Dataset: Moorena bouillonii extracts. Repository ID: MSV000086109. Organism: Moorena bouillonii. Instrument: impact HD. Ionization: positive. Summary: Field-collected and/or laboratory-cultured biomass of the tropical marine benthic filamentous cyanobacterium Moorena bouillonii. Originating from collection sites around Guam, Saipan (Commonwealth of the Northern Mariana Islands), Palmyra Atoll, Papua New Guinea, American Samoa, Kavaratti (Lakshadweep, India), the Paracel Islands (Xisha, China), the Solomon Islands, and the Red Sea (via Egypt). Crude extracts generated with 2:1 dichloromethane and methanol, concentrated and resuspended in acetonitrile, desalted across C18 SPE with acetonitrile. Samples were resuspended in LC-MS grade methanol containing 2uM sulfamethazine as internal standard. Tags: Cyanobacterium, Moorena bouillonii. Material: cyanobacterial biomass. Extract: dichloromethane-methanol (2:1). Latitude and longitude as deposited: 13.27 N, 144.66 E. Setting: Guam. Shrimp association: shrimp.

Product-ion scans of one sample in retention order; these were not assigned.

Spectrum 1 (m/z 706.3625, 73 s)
<peaks>
- (273.0880,1)
- (298.0957,1)
- (327.1758,1)
- (431.2510,1)
- (432.2467,1)
- (458.2181,1)
- (500.2621,1)
- (501.2611,1)
- (607.1469,1)
- (608.1475,1)
- (609.1364,1)
- (610.1329,1)
- (622.0294,1)
- (622.3387,14)
- (623.3395,4)
- (624.3535,1)
- (644.0150,1)
- (645.1119,1)
- (647.1118,1)
- (667.1953,1)
- (706.3626,100)
</peaks>

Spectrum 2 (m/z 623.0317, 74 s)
<peaks>
- (269.9234,4)
- (289.9320,6)
- (290.9156,4)
- (291.9271,4)
- (331.9435,10)
- (333.9408,4)
- (351.9514,7)
- (353.9464,4)
- (373.9567,4)
- (393.9633,19)
- (395.9597,4)
- (413.9706,12)
- (415.9667,14)
- (455.9828,17)
- (457.9781,6)
- (475.9896,21)
- (477.9850,34)
- (478.9843,4)
- (540.0038,87)
- (541.0064,8)
- (558.0150,28)
- (623.0319,100)
</peaks>

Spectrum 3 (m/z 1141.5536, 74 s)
<peaks>
- (252.1210,3)
- (295.1646,3)
- (321.1825,3)
- (349.1794,5)
- (418.2396,2)
- (597.2876,3)
- (663.3303,3)
- (668.3191,3)
- (696.3183,3)
- (765.3737,9)
- (766.3766,3)
- (793.3713,8)
- (794.3738,5)
- (890.4251,2)
- (947.4485,3)
- (1016.5087,4)
- (1044.5023,6)
- (1045.5050,3)
- (1113.5582,32)
- (1114.5619,20)
- (1115.5605,7)
- (1141.5540,100)
</peaks>

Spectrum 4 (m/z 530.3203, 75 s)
<peaks>
- (164.0849,46)
- (165.0898,3)
- (224.1475,5)
- (248.1133,100)
- (249.1180,14)
- (276.1099,40)
- (277.1136,6)
- (403.2173,19)
- (404.2182,4)
- (530.3242,3)
</peaks>

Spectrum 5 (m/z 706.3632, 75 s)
<peaks>
- (309.1628,1)
- (329.1436,1)
- (349.1530,1)
- (358.1442,1)
- (431.2377,3)
- (432.2474,1)
- (486.2464,1)
- (500.2645,1)
- (501.2692,1)
- (542.2313,1)
- (584.7448,1)
- (609.1343,1)
- (622.3392,12)
- (623.3377,5)
- (624.3433,2)
- (644.0073,1)
- (667.1799,1)
- (669.2081,1)
- (706.3619,100)
</peaks>

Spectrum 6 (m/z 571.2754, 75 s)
<peaks>
- (70.0314,14)
- (172.0917,25)
- (181.0773,7)
- (182.0640,5)
- (224.1239,10)
- (252.1203,12)
- (317.1180,14)
- (321.1824,100)
- (322.1850,20)
- (334.6526,6)
- (349.1771,67)
- (350.1809,16)
- (383.1819,11)
- (383.6848,6)
- (395.1653,10)
- (418.2393,40)
- (419.2426,12)
- (446.2349,16)
- (497.2129,15)
- (498.2184,5)
- (514.2424,9)
- (515.2942,7)
</peaks>

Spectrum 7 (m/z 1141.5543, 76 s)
<peaks>
- (252.1183,3)
- (295.1652,5)
- (321.1822,4)
- (349.1782,6)
- (418.2409,2)
- (663.3241,3)
- (668.3226,4)
- (696.3169,4)
- (765.3749,11)
- (766.3802,4)
- (793.3726,10)
- (794.3747,5)
- (890.4216,3)
- (947.4451,3)
- (1016.5068,4)
- (1017.5094,2)
- (1044.5038,6)
- (1045.5061,3)
- (1113.5601,32)
- (1114.5613,21)
- (1115.5649,8)
- (1141.5546,100)
</peaks>

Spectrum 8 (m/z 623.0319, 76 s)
<peaks>
- (289.9308,5)
- (331.9437,9)
- (351.9516,8)
- (353.9474,4)
- (393.9635,17)
- (413.9707,11)
- (415.9664,11)
- (455.9821,15)
- (457.9791,5)
- (475.9907,18)
- (477.9852,32)
- (478.9846,4)
- (540.0040,86)
- (541.0060,10)
- (558.0152,26)
- (623.0318,100)
</peaks>

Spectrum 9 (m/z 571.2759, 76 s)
<peaks>
- (70.0316,16)
- (172.0908,25)
- (181.0778,6)
- (182.0625,5)
- (215.0637,6)
- (224.1229,15)
- (252.1192,14)
- (317.1182,11)
- (321.1817,100)
- (322.1836,21)
- (323.1879,5)
- (334.6537,7)
- (349.1781,78)
- (350.1795,13)
- (383.1819,13)
- (395.1637,11)
- (418.2391,42)
- (419.2430,8)
- (446.2353,15)
- (497.2167,18)
- (498.2170,6)
- (514.2407,12)
</peaks>

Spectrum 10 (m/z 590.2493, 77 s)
<peaks>
- (70.0316,3)
- (210.1314,3)
- (393.1488,2)
- (402.1560,17)
- (402.6578,8)
- (450.6812,3)
- (485.1762,7)
- (485.6724,2)
- (527.7214,5)
- (532.7208,4)
- (533.2173,3)
- (542.2249,2)
- (567.2468,4)
- (567.7473,4)
- (568.2504,4)
- (569.2592,3)
- (576.2518,53)
- (576.7521,41)
- (577.2529,13)
- (577.7536,5)
- (578.2513,3)
- (590.2479,100)
</peaks>

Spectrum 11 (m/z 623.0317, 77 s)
<peaks>
- (125.9656,4)
- (269.9239,4)
- (289.9322,5)
- (311.9380,4)
- (329.9480,4)
- (331.9452,10)
- (351.9507,8)
- (353.9461,4)
- (373.9578,4)
- (393.9639,18)
- (413.9707,11)
- (415.9672,13)
- (455.9830,16)
- (457.9790,5)
- (475.9901,19)
- (477.9855,32)
- (478.9829,3)
- (540.0041,85)
- (541.0073,9)
- (558.0154,27)
- (623.0317,100)
</peaks>

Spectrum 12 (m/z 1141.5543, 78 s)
<peaks>
- (252.1191,2)
- (295.1661,3)
- (321.1819,3)
- (349.1780,5)
- (597.2817,2)
- (663.3284,3)
- (668.3208,3)
- (696.3165,3)
- (765.3757,9)
- (766.3779,4)
- (793.3693,9)
- (794.3777,4)
- (890.4269,2)
- (891.4255,2)
- (947.4407,3)
- (1016.5068,3)
- (1044.5050,6)
- (1045.5012,3)
- (1113.5583,33)
- (1114.5634,18)
- (1115.5641,8)
- (1141.5543,100)
</peaks>

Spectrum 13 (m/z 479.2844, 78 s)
<peaks>
- (168.0805,2)
- (185.1089,1)
- (323.2228,1)
- (343.1903,22)
- (344.1936,5)
- (477.2674,1)
- (479.2839,100)
</peaks>

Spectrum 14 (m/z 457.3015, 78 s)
<peaks>
- (136.0511,47)
- (137.0547,5)
- (153.0794,11)
- (168.0806,100)
- (169.0839,10)
- (185.1088,56)
- (186.1116,6)
- (321.2067,54)
- (322.2098,11)
</peaks>

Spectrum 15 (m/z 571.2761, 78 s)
<peaks>
- (70.0316,11)
- (172.0919,23)
- (215.0639,6)
- (224.1230,10)
- (252.1199,13)
- (317.1190,14)
- (321.1823,100)
- (322.1834,16)
- (334.6540,6)
- (349.1779,65)
- (350.1804,16)
- (383.1805,12)
- (383.6850,7)
- (395.1656,9)
- (412.1901,5)
- (418.2389,41)
- (419.2425,8)
- (446.2360,13)
- (497.2131,13)
- (514.2404,10)
- (515.2469,5)
- (515.2947,8)
</peaks>

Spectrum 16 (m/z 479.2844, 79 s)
<peaks>
- (343.1900,24)
- (344.1930,5)
- (477.2700,2)
- (479.2840,100)
</peaks>

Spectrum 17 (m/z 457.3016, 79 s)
<peaks>
- (136.0510,50)
- (137.0544,5)
- (153.0796,12)
- (168.0806,100)
- (169.0839,11)
- (185.1087,54)
- (186.1117,6)
- (321.2067,53)
- (322.2101,11)
</peaks>

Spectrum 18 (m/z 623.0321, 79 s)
<peaks>
- (289.9310,6)
- (331.9434,9)
- (351.9514,6)
- (353.9458,4)
- (373.9558,4)
- (393.9637,17)
- (413.9703,10)
- (415.9660,11)
- (455.9829,16)
- (457.9799,5)
- (475.9897,19)
- (477.9854,30)
- (478.9843,4)
- (540.0035,85)
- (541.0071,9)
- (558.0146,28)
- (623.0318,100)
</peaks>

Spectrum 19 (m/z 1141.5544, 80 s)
<peaks>
- (252.1198,3)
- (295.1649,4)
- (321.1821,4)
- (349.1784,5)
- (418.2363,3)
- (446.2323,2)
- (663.3333,3)
- (668.3216,5)
- (696.3193,3)
- (765.3746,8)
- (766.3796,4)
- (793.3710,11)
- (794.3738,5)
- (890.4239,3)
- (947.4481,2)
- (1016.5076,4)
- (1044.5011,6)
- (1045.5001,4)
- (1113.5593,33)
- (1114.5619,22)
- (1115.5657,8)
- (1141.5543,100)
</peaks>

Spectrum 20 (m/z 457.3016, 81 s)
<peaks>
- (136.0509,52)
- (137.0545,5)
- (153.0795,12)
- (168.0806,100)
- (169.0839,11)
- (185.1088,51)
- (186.1120,6)
- (321.2069,44)
- (322.2100,10)
</peaks>

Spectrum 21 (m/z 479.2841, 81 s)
<peaks>
- (341.1754,1)
- (343.1903,22)
- (344.1926,5)
- (345.1951,1)
- (477.2689,3)
- (479.2839,100)
</peaks>

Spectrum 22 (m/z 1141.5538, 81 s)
<peaks>
- (172.0901,2)
- (295.1656,4)
- (349.1766,5)
- (418.2374,2)
- (479.2807,3)
- (668.3183,4)
- (696.3159,4)
- (765.3743,9)
- (766.3781,4)
- (793.3690,8)
- (794.3745,4)
- (890.4197,3)
- (919.4515,2)
- (947.4420,2)
- (1016.5030,4)
- (1017.5059,2)
- (1044.5020,5)
- (1045.5037,4)
- (1113.5609,31)
- (1114.5610,20)
- (1115.5723,8)
- (1141.5540,100)
</peaks>

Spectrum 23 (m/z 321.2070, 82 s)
<peaks>
- (67.0207,6)
- (93.0388,5)
- (108.0162,4)
- (108.0523,9)
- (136.0511,100)
- (137.0551,8)
- (153.0791,3)
- (168.0806,100)
- (169.0847,6)
- (185.1084,15)
- (321.2050,4)
</peaks>

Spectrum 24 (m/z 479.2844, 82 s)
<peaks>
- (341.1742,1)
- (343.1904,26)
- (344.1936,6)
- (477.2676,3)
- (479.2843,100)
</peaks>

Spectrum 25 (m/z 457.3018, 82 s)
<peaks>
- (136.0510,48)
- (137.0546,4)
- (153.0795,13)
- (168.0806,100)
- (169.0841,10)
- (185.1089,52)
- (186.1119,6)
- (321.2069,49)
- (322.2097,12)
</peaks>

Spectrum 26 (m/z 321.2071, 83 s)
<peaks>
- (67.0196,4)
- (81.0381,4)
- (91.0250,3)
- (93.0403,4)
- (108.0538,4)
- (136.0510,79)
- (137.0534,13)
- (150.0683,6)
- (153.0779,6)
- (168.0808,100)
- (169.0824,8)
- (185.1091,16)
</peaks>

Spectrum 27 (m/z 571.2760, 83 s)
<peaks>
- (70.0295,7)
- (172.0914,23)
- (181.0802,12)
- (182.0611,10)
- (252.1200,16)
- (295.1620,7)
- (317.1173,19)
- (321.1804,100)
- (322.1882,18)
- (349.1771,72)
- (350.1818,15)
- (383.1806,13)
- (395.1707,9)
- (418.2390,54)
- (419.2447,8)
- (446.2361,9)
- (497.2112,22)
- (498.2189,8)
- (513.2987,17)
- (514.2388,17)
- (543.2900,7)
- (571.2684,36)
</peaks>

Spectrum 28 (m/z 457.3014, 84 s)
<peaks>
- (136.0511,48)
- (137.0549,5)
- (153.0793,12)
- (168.0806,100)
- (169.0839,10)
- (185.1087,55)
- (186.1119,7)
- (321.2066,51)
- (322.2099,13)
</peaks>

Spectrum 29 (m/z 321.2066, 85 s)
<peaks>
- (79.0228,4)
- (81.0372,3)
- (93.0391,3)
- (95.0558,3)
- (108.0530,8)
- (109.0732,4)
- (136.0509,79)
- (137.0549,8)
- (153.0811,9)
- (168.0808,100)
- (169.0836,12)
- (185.1084,20)
- (321.2071,5)
</peaks>

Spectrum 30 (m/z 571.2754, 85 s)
<peaks>
- (172.0913,30)
- (181.0769,9)
- (224.1192,14)
- (252.1235,10)
- (317.1133,16)
- (318.1189,6)
- (321.1818,100)
- (322.1922,18)
- (323.1960,6)
- (349.1793,42)
- (351.1836,6)
- (383.1805,7)
- (384.1812,6)
- (395.1661,12)
- (418.2388,40)
- (419.2449,11)
- (446.2348,12)
- (497.2100,12)
- (513.3011,30)
- (514.2374,14)
- (514.3056,12)
- (569.3519,7)
</peaks>

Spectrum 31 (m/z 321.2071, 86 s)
<peaks>
- (67.0198,5)
- (93.0391,3)
- (95.0549,6)
- (107.0578,4)
- (108.0519,8)
- (109.0726,6)
- (136.0516,81)
- (137.0550,6)
- (153.0803,6)
- (168.0804,100)
- (169.0836,7)
- (185.1090,18)
- (321.2084,4)
</peaks>

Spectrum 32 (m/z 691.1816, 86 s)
<peaks>
- (86.0651,10)
- (180.0278,9)
- (182.0075,7)
- (193.0250,12)
- (198.0397,98)
- (199.0420,11)
- (200.0191,25)
- (211.0359,75)
- (212.0395,7)
- (215.0674,100)
- (216.0700,12)
- (239.0333,42)
- (417.1537,5)
- (435.1101,15)
- (449.1000,8)
- (451.0975,6)
- (453.1237,27)
- (454.1281,6)
- (455.1274,8)
- (477.0955,7)
- (655.2028,6)
- (691.1810,19)
</peaks>

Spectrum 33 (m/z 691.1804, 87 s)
<peaks>
- (86.0653,13)
- (121.0747,7)
- (129.9705,6)
- (180.0283,7)
- (182.0079,10)
- (193.0240,14)
- (198.0401,100)
- (199.0414,12)
- (200.0195,28)
- (211.0361,81)
- (212.0381,8)
- (215.0677,94)
- (216.0704,10)
- (238.0485,6)
- (239.0328,39)
- (417.1537,6)
- (435.1100,15)
- (449.1006,7)
- (453.1240,27)
- (455.1291,8)
- (477.0963,6)
- (691.1789,20)
</peaks>

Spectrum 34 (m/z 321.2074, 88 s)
<peaks>
- (91.0235,8)
- (93.0394,4)
- (95.0558,5)
- (108.0154,6)
- (108.0515,4)
- (109.0722,4)
- (121.0743,4)
- (130.9754,4)
- (136.0509,77)
- (137.0549,12)
- (150.0695,4)
- (153.0789,5)
- (168.0804,100)
- (169.0838,7)
- (185.1078,12)
- (321.2107,4)
</peaks>

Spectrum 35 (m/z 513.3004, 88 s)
<peaks>
- (113.0318,15)
- (246.0256,8)
- (254.1977,6)
- (272.2092,13)
- (273.2155,2)
- (329.0823,3)
- (334.2270,4)
- (348.2536,2)
- (366.2622,2)
- (381.3022,4)
- (399.3148,13)
- (400.3210,1)
- (493.3573,2)
- (511.2616,2)
- (511.3732,2)
- (513.3002,100)
</peaks>

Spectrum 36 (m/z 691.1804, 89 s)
<peaks>
- (86.0651,12)
- (121.0748,6)
- (129.9703,6)
- (180.0275,9)
- (182.0069,8)
- (193.0246,13)
- (198.0397,100)
- (199.0414,10)
- (200.0193,27)
- (211.0362,82)
- (212.0386,8)
- (215.0676,93)
- (216.0700,10)
- (238.0494,5)
- (239.0331,39)
- (435.1095,13)
- (449.1009,7)
- (453.1248,23)
- (454.1270,5)
- (455.1292,6)
- (477.0972,6)
- (691.1801,18)
</peaks>

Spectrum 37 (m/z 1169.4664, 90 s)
<peaks>
- (479.2816,19)
- (480.2864,6)
- (677.1868,33)
- (678.1890,9)
- (679.1827,13)
- (713.1618,100)
- (714.1658,35)
- (715.1604,82)
- (716.1643,19)
- (717.1545,13)
- (718.1608,3)
</peaks>

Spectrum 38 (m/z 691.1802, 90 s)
<peaks>
- (86.0652,11)
- (121.0749,7)
- (180.0273,9)
- (182.0074,9)
- (193.0241,13)
- (198.0398,100)
- (199.0407,11)
- (200.0194,27)
- (211.0361,83)
- (212.0382,8)
- (215.0676,87)
- (216.0709,9)
- (238.0497,6)
- (239.0328,38)
- (417.1543,6)
- (435.1099,13)
- (449.1015,7)
- (451.0998,5)
- (453.1241,22)
- (455.1267,6)
- (477.0953,5)
- (691.1793,14)
</peaks>

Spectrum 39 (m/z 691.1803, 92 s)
<peaks>
- (86.0653,12)
- (121.0750,6)
- (154.0450,5)
- (180.0274,8)
- (182.0075,8)
- (193.0245,15)
- (198.0398,100)
- (199.0412,11)
- (200.0195,26)
- (211.0362,78)
- (212.0394,8)
- (215.0678,88)
- (216.0701,10)
- (239.0328,38)
- (417.1540,5)
- (435.1102,13)
- (449.1016,8)
- (453.1239,21)
- (454.1273,5)
- (455.1290,7)
- (477.0964,6)
- (691.1791,16)
</peaks>

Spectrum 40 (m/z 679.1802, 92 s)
<peaks>
- (121.0748,48)
- (157.0553,28)
- (164.0852,41)
- (184.0225,81)
- (201.0509,100)
- (213.0527,21)
- (290.1273,42)
- (357.0955,48)
- (383.0758,49)
- (385.0904,32)
- (393.0729,38)
- (395.0675,21)
- (401.0890,63)
- (421.0690,21)
- (441.1205,20)
- (585.1595,68)
- (586.1619,19)
- (587.1581,25)
- (621.1363,73)
- (622.1381,20)
- (623.1342,55)
- (679.1802,21)
</peaks>

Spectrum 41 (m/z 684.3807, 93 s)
<peaks>
- (99.0151,31)
- (100.0833,7)
- (121.0752,11)
- (164.0855,94)
- (165.0891,10)
- (184.0229,14)
- (201.0507,24)
- (224.1481,8)
- (262.1293,8)
- (290.1268,100)
- (291.1295,16)
- (305.1747,9)
- (359.0928,7)
- (383.0771,6)
- (395.0711,8)
- (401.0882,10)
- (403.2161,22)
- (530.3211,24)
- (531.3229,6)
- (587.1586,10)
- (623.1340,14)
- (624.1386,7)
</peaks>

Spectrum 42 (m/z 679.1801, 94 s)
<peaks>
- (121.0748,50)
- (157.0562,35)
- (164.0858,36)
- (184.0230,67)
- (201.0143,15)
- (201.0509,100)
- (213.0515,17)
- (290.1272,36)
- (357.0955,45)
- (383.0764,40)
- (385.0904,26)
- (393.0730,30)
- (395.0702,23)
- (401.0879,56)
- (421.0681,18)
- (585.1583,49)
- (586.1642,16)
- (587.1577,21)
- (621.1371,52)
- (622.1400,17)
- (623.1335,37)
- (679.1803,14)
</peaks>

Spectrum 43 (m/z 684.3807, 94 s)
<peaks>
- (99.0148,30)
- (100.0836,8)
- (121.0752,13)
- (164.0854,91)
- (165.0882,10)
- (184.0230,16)
- (201.0513,20)
- (262.1301,9)
- (290.1264,100)
- (291.1298,18)
- (305.1742,10)
- (359.0928,8)
- (383.0779,9)
- (395.0692,9)
- (401.0877,10)
- (403.2151,19)
- (530.3190,24)
- (531.3219,7)
- (587.1575,11)
- (623.1331,15)
- (624.1385,7)
- (625.1331,6)
</peaks>

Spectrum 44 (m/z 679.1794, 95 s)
<peaks>
- (99.0150,20)
- (121.0748,60)
- (157.0554,36)
- (164.0855,52)
- (184.0231,86)
- (201.0141,17)
- (201.0508,100)
- (213.0519,22)
- (290.1259,47)
- (357.0967,56)
- (383.0770,41)
- (385.0902,32)
- (393.0729,31)
- (395.0697,20)
- (401.0880,61)
- (441.1216,17)
- (585.1590,54)
- (587.1603,26)
- (621.1372,61)
- (622.1400,19)
- (623.1361,41)
- (679.1814,19)
</peaks>

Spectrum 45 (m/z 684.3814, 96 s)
<peaks>
- (99.0146,35)
- (121.0746,13)
- (164.0855,100)
- (165.0885,13)
- (184.0228,13)
- (201.0511,20)
- (224.1492,7)
- (262.1290,8)
- (290.1265,93)
- (291.1312,20)
- (305.1729,10)
- (359.0955,7)
- (385.0880,6)
- (395.0695,7)
- (401.0869,8)
- (403.2161,25)
- (530.3171,24)
- (531.3228,7)
- (587.1569,7)
- (623.1337,14)
- (624.1333,6)
- (625.1334,7)
</peaks>

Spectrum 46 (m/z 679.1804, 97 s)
<peaks>
- (99.0147,19)
- (121.0753,50)
- (157.0551,39)
- (164.0855,43)
- (184.0229,71)
- (201.0509,100)
- (213.0508,24)
- (290.1272,43)
- (357.0941,43)
- (383.0770,44)
- (385.0903,32)
- (393.0727,24)
- (395.0691,18)
- (401.0888,51)
- (421.0672,17)
- (441.1183,18)
- (585.1578,46)
- (586.1647,17)
- (587.1595,17)
- (621.1362,65)
- (623.1329,43)
- (679.1796,19)
</peaks>

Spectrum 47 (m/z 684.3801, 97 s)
<peaks>
- (99.0148,30)
- (100.0830,7)
- (121.0747,12)
- (164.0853,97)
- (165.0890,12)
- (184.0228,15)
- (201.0502,20)
- (224.1475,8)
- (262.1304,10)
- (290.1265,100)
- (291.1297,17)
- (305.1750,11)
- (357.0948,7)
- (383.0768,8)
- (395.0700,9)
- (401.0887,10)
- (403.2163,27)
- (530.3199,23)
- (531.3224,8)
- (587.1567,11)
- (623.1346,15)
- (624.1406,8)
</peaks>

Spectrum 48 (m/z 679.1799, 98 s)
<peaks>
- (121.0749,55)
- (157.0555,29)
- (164.0852,36)
- (184.0235,62)
- (201.0513,100)
- (213.0516,17)
- (290.1270,26)
- (357.0956,41)
- (383.0761,41)
- (385.0908,21)
- (393.0745,29)
- (395.0695,20)
- (401.0871,53)
- (421.0689,18)
- (423.0652,17)
- (585.1596,54)
- (586.1618,15)
- (587.1577,20)
- (621.1387,51)
- (622.1396,24)
- (623.1342,42)
- (679.1779,17)
</peaks>

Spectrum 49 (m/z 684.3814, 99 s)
<peaks>
- (99.0153,31)
- (100.0831,8)
- (121.0740,11)
- (164.0851,100)
- (165.0894,10)
- (184.0228,20)
- (201.0515,23)
- (262.1301,8)
- (290.1266,97)
- (291.1293,18)
- (305.1747,9)
- (357.0927,7)
- (383.0753,9)
- (395.0692,10)
- (401.0877,12)
- (403.2152,25)
- (530.3206,24)
- (531.3217,6)
- (587.1572,11)
- (623.1341,17)
- (624.1339,9)
- (625.1321,7)
</peaks>

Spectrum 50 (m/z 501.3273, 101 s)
<peaks>
- (276.1802,10)
- (374.2226,100)
- (375.2251,23)
- (376.2257,5)
- (403.2908,4)
- (501.3260,53)
</peaks>

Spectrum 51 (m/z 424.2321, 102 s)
<peaks>
- (70.0316,8)
- (88.0445,10)
- (96.0572,5)
- (100.0818,10)
- (102.0623,100)
- (114.1003,38)
- (119.0588,6)
- (120.0750,43)
- (121.0800,7)
- (130.9769,6)
- (167.0013,6)
- (343.1031,5)
- (352.2736,9)
- (356.2278,46)
- (357.2199,11)
- (358.2164,15)
- (359.2174,5)
- (370.2458,8)
- (372.2398,5)
- (388.2547,95)
- (389.2538,24)
- (390.2500,23)
</peaks>

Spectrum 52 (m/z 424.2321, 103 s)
<peaks>
- (70.0323,11)
- (71.0138,4)
- (88.0445,11)
- (95.0572,4)
- (102.0627,64)
- (114.1001,22)
- (120.0755,45)
- (130.9748,5)
- (137.1061,3)
- (143.0379,4)
- (320.2515,4)
- (356.2269,23)
- (357.2276,8)
- (358.2237,10)
- (370.2437,10)
- (371.2477,4)
- (388.2541,100)
- (389.2558,17)
- (390.2515,26)
- (391.2500,4)
- (393.9666,3)
- (422.2503,5)
</peaks>

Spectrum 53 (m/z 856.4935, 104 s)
<peaks>
- (116.0434,3)
- (156.0782,5)
- (213.1415,6)
- (244.1160,5)
- (272.1136,9)
- (273.1180,4)
- (292.0888,6)
- (325.2385,10)
- (357.1725,100)
- (358.1757,27)
- (359.1734,3)
- (405.1412,42)
- (406.1438,10)
- (452.3433,33)
- (453.3462,9)
- (460.1863,3)
- (484.2751,20)
- (485.2809,7)
- (532.2430,10)
- (533.2474,4)
- (537.3945,4)
</peaks>

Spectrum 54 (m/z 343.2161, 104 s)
<peaks>
- (72.0127,6)
- (99.0154,13)
- (100.0826,4)
- (121.0384,4)
- (128.0809,21)
- (141.0461,4)
- (156.0803,7)
- (164.0847,25)
- (343.2148,100)
</peaks>

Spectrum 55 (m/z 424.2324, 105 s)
<peaks>
- (71.0154,11)
- (88.0455,14)
- (95.0546,9)
- (102.0631,94)
- (114.1008,29)
- (120.0754,64)
- (121.0790,5)
- (299.0903,5)
- (352.2794,5)
- (356.2255,40)
- (357.2242,16)
- (358.2224,13)
- (359.2134,5)
- (370.2436,10)
- (372.2436,5)
- (388.2547,100)
- (389.2549,20)
- (390.2538,41)
- (391.2533,7)
- (392.1991,5)
- (422.2552,5)
- (424.2296,5)
</peaks>

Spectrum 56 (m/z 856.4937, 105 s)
<peaks>
- (116.0440,7)
- (156.0802,5)
- (213.1433,4)
- (243.1528,4)
- (244.1167,7)
- (272.1137,12)
- (292.0857,4)
- (325.2397,15)
- (357.1725,100)
- (358.1752,25)
- (359.1779,3)
- (405.1418,42)
- (406.1423,9)
- (452.3449,26)
- (453.3488,7)
- (484.2774,24)
- (485.2794,6)
- (532.2433,7)
</peaks>

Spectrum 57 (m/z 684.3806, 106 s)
<peaks>
- (99.0153,19)
- (164.0855,100)
- (165.0892,12)
- (262.1290,9)
- (290.1265,88)
- (291.1298,17)
- (417.2320,16)
- (418.2350,5)
</peaks>

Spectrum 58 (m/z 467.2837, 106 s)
<peaks>
- (105.0405,6)
- (121.0360,1)
- (164.0836,1)
- (246.0854,1)
- (329.1751,4)
- (331.1883,10)
- (332.1928,1)
- (343.1826,1)
- (345.2075,11)
- (346.2092,3)
- (355.1258,2)
- (362.1835,1)
- (464.2362,1)
- (465.1392,1)
- (465.2347,1)
- (467.2833,100)
</peaks>

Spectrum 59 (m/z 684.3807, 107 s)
<peaks>
- (99.0150,19)
- (164.0854,100)
- (165.0890,11)
- (262.1295,11)
- (290.1265,80)
- (291.1308,15)
- (417.2321,15)
- (418.2350,4)
</peaks>

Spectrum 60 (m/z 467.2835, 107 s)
<peaks>
- (105.0413,6)
- (106.0429,2)
- (164.0863,2)
- (164.9003,1)
- (275.1603,1)
- (329.1719,6)
- (330.1773,3)
- (331.1880,9)
- (332.1896,2)
- (343.1886,1)
- (345.2053,15)
- (346.2053,5)
- (370.2474,2)
- (400.2617,2)
- (402.2577,2)
- (465.2617,1)
- (465.2964,1)
- (467.2841,100)
</peaks>
